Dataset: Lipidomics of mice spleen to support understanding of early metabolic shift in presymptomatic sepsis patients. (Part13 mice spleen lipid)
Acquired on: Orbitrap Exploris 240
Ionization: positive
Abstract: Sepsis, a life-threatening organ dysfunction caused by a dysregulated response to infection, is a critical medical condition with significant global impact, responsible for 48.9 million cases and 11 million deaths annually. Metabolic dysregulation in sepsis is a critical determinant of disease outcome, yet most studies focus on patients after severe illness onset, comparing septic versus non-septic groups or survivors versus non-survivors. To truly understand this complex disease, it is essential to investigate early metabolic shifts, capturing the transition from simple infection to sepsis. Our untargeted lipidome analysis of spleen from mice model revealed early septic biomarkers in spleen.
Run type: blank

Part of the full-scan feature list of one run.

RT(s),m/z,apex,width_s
786,491.309,6.7e4,11
787,846.033,9.3e4,5
787,895.662,8.9e4,5
788,1067.538,1.8e5,4
788,763.434,1.8e5,5
788,702.537,1.3e5,6
788,743.046,1.3e5,3
788,864.525,1.1e5,9
788,966.712,1.1e5,4
788,800.209,1.1e5,3
788,980.595,9.7e4,9
788,528.411,2.1e5,16
788,440.358,2.1e5,14
788,788.954,1.7e5,4
788,694.522,1.7e5,7
788,807.093,1.3e5,5
788,602.449,1.3e5,9
788,1039.023,1.2e5,7
788,284.331,1.1e5,7
788,665.498,1.1e5,4
788,615.455,9.4e4,7
789,704.516,2.3e5,10
789,817.942,1.9e5,7
789,643.485,1.8e5,10
789,558.422,1.7e5,10
789,757.888,1.6e5,7
789,1042.769,1.6e5,5
789,857.840,1.6e5,6
789,751.052,1.6e5,6
789,884.646,1.6e5,6
789,549.416,1.5e5,6
789,725.533,1.5e5,5
789,514.396,1.5e5,11
789,823.268,1.4e5,6
789,846.432,1.3e5,8
789,527.435,1.3e5,7
789,335.279,1.2e5,8
789,858.243,1.1e5,6
789,717.705,9.0e4,5
790,762.891,2.3e5,6
790,731.536,2.0e5,6
790,827.606,1.9e5,4
790,781.698,1.4e5,5
790,733.111,1.3e5,6
790,878.645,2.1e5,5
790,748.047,1.8e5,5
790,739.887,1.6e5,7
790,796.750,1.5e5,7
790,776.438,1.4e5,6
791,726.534,2.2e5,9
791,1082.052,2.0e5,3
791,718.037,2.0e5,9
791,765.187,1.9e5,4
791,765.227,1.9e5,6
791,784.244,1.8e5,6
791,835.277,1.7e5,3
791,798.924,1.6e5,7
792,738.044,2.3e5,5
792,804.088,2.3e5,7
792,827.939,2.2e5,3
792,1097.315,2.1e5,5
792,806.256,1.9e5,6
792,762.725,1.9e5,3
792,956.208,1.8e5,6
792,953.375,1.8e5,9
792,926.685,1.8e5,7
792,735.875,1.7e5,6
792,748.310,2.1e5,6
792,816.473,2.0e5,4
792,701.192,1.9e5,8
792,803.840,1.8e5,3
792,724.040,1.7e5,8
792,878.358,1.7e5,6
792,228.105,1.7e5,624
793,806.425,2.3e5,5
793,735.111,2.2e5,5
793,767.315,2.2e5,7
793,881.461,2.1e5,4
793,754.306,1.9e5,7
793,756.307,1.9e5,6
793,687.506,1.8e5,8
793,572.437,1.8e5,14
794,855.341,2.3e5,9
794,584.473,2.1e5,12
794,777.070,2.1e5,7
794,934.027,1.9e5,7
794,816.349,2.2e5,7
794,747.222,2.2e5,3
795,757.934,2.2e5,10
795,1043.270,2.0e5,7
796,857.344,2.0e5,5
797,770.443,2.0e5,6
797,1068.044,1.9e5,12
798,533.280,2.0e5,22
800,884.775,2.2e5,5
800,906.667,2.2e5,5
801,825.941,2.0e5,5
801,806.149,2.0e5,5
802,1227.157,2.3e5,6
803,902.665,2.2e5,4
803,814.268,2.2e5,3
803,725.543,2.2e5,5
803,1242.671,2.2e5,5
803,777.240,2.1e5,4
803,1242.417,2.0e5,5
804,1169.616,2.1e5,3
804,734.265,1.4e5,5
805,862.975,2.3e5,7
805,1020.959,2.1e5,4
805,1285.700,2.1e5,5
805,1256.430,1.9e5,4
805,1111.324,1.8e5,3
805,863.477,1.7e5,5
805,815.935,1.6e5,5
805,836.954,1.6e5,4
805,1286.201,1.5e5,5
805,1270.688,1.4e5,5
805,1299.709,1.9e5,5
805,1020.156,1.8e5,6
805,864.522,1.7e5,7
805,750.707,1.7e5,3
805,464.373,1.5e5,10
805,350.892,1.5e5,44
805,979.764,1.1e5,16
806,1285.450,2.3e5,4
806,1066.791,2.3e5,7
806,882.489,2.1e5,6
806,1055.783,2.0e5,5
806,1031.765,1.9e5,6
806,872.984,1.8e5,6
806,767.289,1.8e5,5
806,1032.567,1.5e5,4
806,800.595,1.5e5,9
806,789.579,1.5e5,6
806,1257.182,1.4e5,3
806,820.500,1.3e5,8
806,203.081,1.3e5,14
807,882.324,2.3e5,5
807,1055.183,2.3e5,5
807,891.995,2.2e5,6
807,742.414,1.9e5,7
807,767.576,1.8e5,3
807,911.513,1.7e5,7
807,369.428,1.6e5,10
807,1328.981,1.6e5,5
807,1343.993,1.3e5,5
807,553.407,1.1e5,11
807,750.994,1.0e5,5
807,588.553,1.0e5,7
807,767.432,2.3e5,4
807,1043.374,2.3e5,6
807,767.146,2.1e5,4
807,1358.000,1.8e5,4
807,853.470,1.8e5,7
807,1343.741,1.7e5,5
807,1329.231,1.6e5,6
807,882.828,1.6e5,3
807,873.151,1.6e5,5
807,902.007,1.6e5,5
807,767.003,1.5e5,4
807,911.344,1.5e5,3
807,1314.972,1.5e5,4
807,1314.218,1.3e5,4
807,759.141,1.2e5,4
807,1358.754,1.2e5,3
808,1101.816,2.1e5,6
808,784.016,2.1e5,5
808,1090.610,2.1e5,3
808,1078.400,2.0e5,6
808,901.671,2.0e5,5
808,1102.217,1.8e5,4
808,792.165,1.8e5,6
808,1089.807,1.5e5,5
808,1358.504,1.2e5,5
808,1102.418,1.2e5,3
808,792.451,1.1e5,4
808,1344.244,9.7e4,5
808,892.497,9.7e4,4
808,749.549,7.8e4,4
809,1055.585,2.1e5,6
809,1113.227,2.0e5,5
809,921.353,1.8e5,4
809,1372.764,1.5e5,3
809,1113.025,1.5e5,4
809,1113.827,1.4e5,4
809,784.161,1.3e5,5
809,1125.435,1.3e5,3
809,800.744,1.2e5,7
809,236.168,9.1e4,7
809,930.691,2.3e5,4
809,1125.234,2.2e5,3
809,817.040,2.1e5,5
809,1358.251,1.6e5,3
809,800.311,1.4e5,4
809,672.411,1.2e5,94
809,1373.012,1.0e5,6
809,710.395,8.8e4,46
809,508.457,8.3e4,12
809,1401.285,7.4e4,3
810,800.456,2.2e5,4
810,1101.616,2.1e5,7
810,783.730,1.9e5,4
810,1402.032,1.8e5,3
810,792.307,1.8e5,6
810,808.891,1.7e5,4
810,1078.199,1.7e5,6
810,950.039,1.6e5,4
810,808.749,1.6e5,5
810,1148.250,1.6e5,4
810,931.026,1.6e5,5
810,849.518,1.6e5,12
810,1386.773,1.5e5,3
810,1372.512,1.5e5,5
810,969.386,1.4e5,4
810,1136.842,1.4e5,5
810,327.201,1.4e5,176
810,817.184,1.3e5,4
810,1034.823,1.2e5,13
810,1194.817,1.1e5,19
810,817.326,1.1e5,4
810,1387.273,1.0e5,3
810,992.812,9.9e4,33
810,350.254,9.2e4,39
810,492.405,7.5e4,18
810,615.488,5.7e4,4
811,940.365,2.3e5,3
811,1148.048,1.9e5,5
811,1124.833,1.9e5,5
811,950.206,1.8e5,5
811,940.199,1.5e5,5
811,549.415,1.3e5,9
811,959.712,1.2e5,4
811,1020.844,1.1e5,14
811,714.588,1.1e5,10
811,740.221,9.1e4,5
811,817.275,7.0e4,4
811,828.113,6.6e4,3
811,1171.266,2.0e5,3
811,1136.440,1.9e5,5
811,964.780,1.9e5,33
811,825.476,1.8e5,3
811,1171.668,1.8e5,4
811,1159.858,1.7e5,5
811,1148.448,1.7e5,5
811,969.554,1.3e5,3
811,590.551,1.2e5,9
811,833.768,1.2e5,3
811,940.700,1.1e5,4
811,739.054,1.0e5,5
811,491.309,7.9e4,16
811,868.644,7.7e4,8
811,1416.544,6.6e4,3
812,1183.076,1.6e5,3
812,858.498,1.5e5,3
812,1171.468,1.5e5,4
812,979.395,1.3e5,5
812,1194.484,1.0e5,3
813,1206.292,1.8e5,5
813,979.228,1.7e5,5
813,1206.693,1.5e5,3
813,1183.276,1.4e5,3
813,1182.873,1.3e5,4
813,1206.492,1.3e5,3
813,989.068,1.3e5,3
813,1218.102,8.9e4,3
813,836.957,8.6e4,16
813,1195.821,8.6e4,19
813,746.309,8.3e4,3
813,1037.270,1.3e5,3
813,850.063,1.2e5,3
813,521.829,1.2e5,12
813,753.062,1.1e5,32
813,988.901,1.1e5,5
813,716.522,1.0e5,8
813,866.645,1.0e5,4
813,745.548,9.8e4,6
813,475.414,9.6e4,12
813,858.637,9.3e4,5
813,1017.753,8.7e4,4
813,1035.826,7.8e4,8
813,866.932,7.3e4,3
813,661.496,6.5e4,5
813,363.310,5.5e4,8
814,1229.707,1.4e5,3
814,775.205,1.3e5,3
814,1194.685,1.3e5,3
814,1195.085,1.2e5,4
814,883.371,1.2e5,3
814,1218.303,1.1e5,3
814,782.584,1.0e5,9
814,694.522,1.0e5,3
814,797.585,9.3e4,3
814,760.569,9.0e4,3
814,891.661,8.3e4,3
814,926.686,7.6e4,36
814,832.607,7.3e4,4
814,848.628,5.2e4,8
814,1020.698,5.2e4,6
815,717.563,1.1e5,5
815,212.143,8.8e4,123
815,1047.110,8.5e4,4
815,733.547,8.3e4,52
815,768.671,8.3e4,4
815,767.823,7.1e4,3
815,1209.293,5.1e4,5
815,982.256,2.1e5,7
815,712.608,1.7e5,4
815,576.535,1.5e5,12
815,1252.926,9.9e4,4
815,538.539,9.4e4,44
815,777.578,8.6e4,9
815,1215.748,8.1e4,17
815,1207.293,7.6e4,3
815,754.656,7.1e4,62
815,469.329,6.0e4,16
815,672.491,5.2e4,5
816,749.548,9.2e4,33
816,553.459,7.2e4,7
816,1072.300,7.0e4,9
816,1275.941,6.8e4,3
816,757.556,6.1e4,6
817,220.935,1.7e5,177
817,978.760,1.5e5,18
817,338.342,1.5e5,18
817,1188.357,1.1e5,3
817,811.606,1.1e5,7
817,662.497,7.6e4,15
817,729.497,6.4e4,41
817,439.382,5.9e4,85
817,251.185,4.8e4,6
817,663.417,4.7e4,5
817,941.704,1.5e5,3
817,1189.355,1.4e5,3
817,802.248,9.9e4,6
817,788.580,9.1e4,8
817,1176.354,8.9e4,3
817,236.168,7.7e4,20
817,1174.352,7.6e4,3
817,631.393,7.6e4,31
817,730.535,7.4e4,24
817,1216.750,6.9e4,13
817,652.412,6.9e4,45
817,864.638,5.1e4,6
818,687.443,1.6e5,48
818,840.626,1.0e5,9
818,856.636,8.7e4,9
818,305.912,7.9e4,85
818,565.855,6.0e4,24
818,784.666,4.8e4,9
818,659.481,1.0e5,12
818,498.452,8.8e4,24
818,937.753,7.3e4,33
818,950.729,6.9e4,4
818,447.283,6.8e4,24
818,786.574,6.4e4,6
818,653.409,5.7e4,16
818,673.414,5.2e4,26
819,803.590,1.2e5,4
819,798.262,1.1e5,7
820,814.284,2.1e5,3
820,579.361,6.7e4,7
820,584.359,5.9e4,23
820,388.410,4.8e4,7
820,352.306,4.7e4,5
820,984.258,1.4e5,5
820,520.436,8.7e4,16
820,745.456,6.8e4,7
820,666.000,5.6e4,3
820,855.971,5.1e4,5
821,982.258,1.9e5,6
821,591.496,1.5e5,9
821,774.564,9.7e4,16
821,745.548,9.2e4,16
821,964.709,6.9e4,3
821,414.868,6.0e4,78
821,687.201,5.0e4,7
822,447.345,1.4e5,24
822,779.247,9.0e4,10
822,520.486,8.5e4,36
822,993.815,7.1e4,25
822,836.622,6.9e4,22
822,695.022,5.6e4,12
822,557.445,5.3e4,16
822,240.096,4.9e4,7
822,706.495,2.1e5,5
822,936.749,1.3e5,30
822,669.622,1.1e5,34
822,869.648,6.8e4,9
822,1020.697,6.1e4,23
822,686.504,5.9e4,28
822,819.596,5.5e4,5
822,672.490,5.5e4,5
822,372.244,5.4e4,9
822,615.411,5.4e4,8
822,672.528,4.7e4,10
823,617.466,8.1e4,30
823,486.867,6.3e4,37
823,821.603,5.5e4,9
823,927.689,5.5e4,5
824,469.296,7.8e4,18
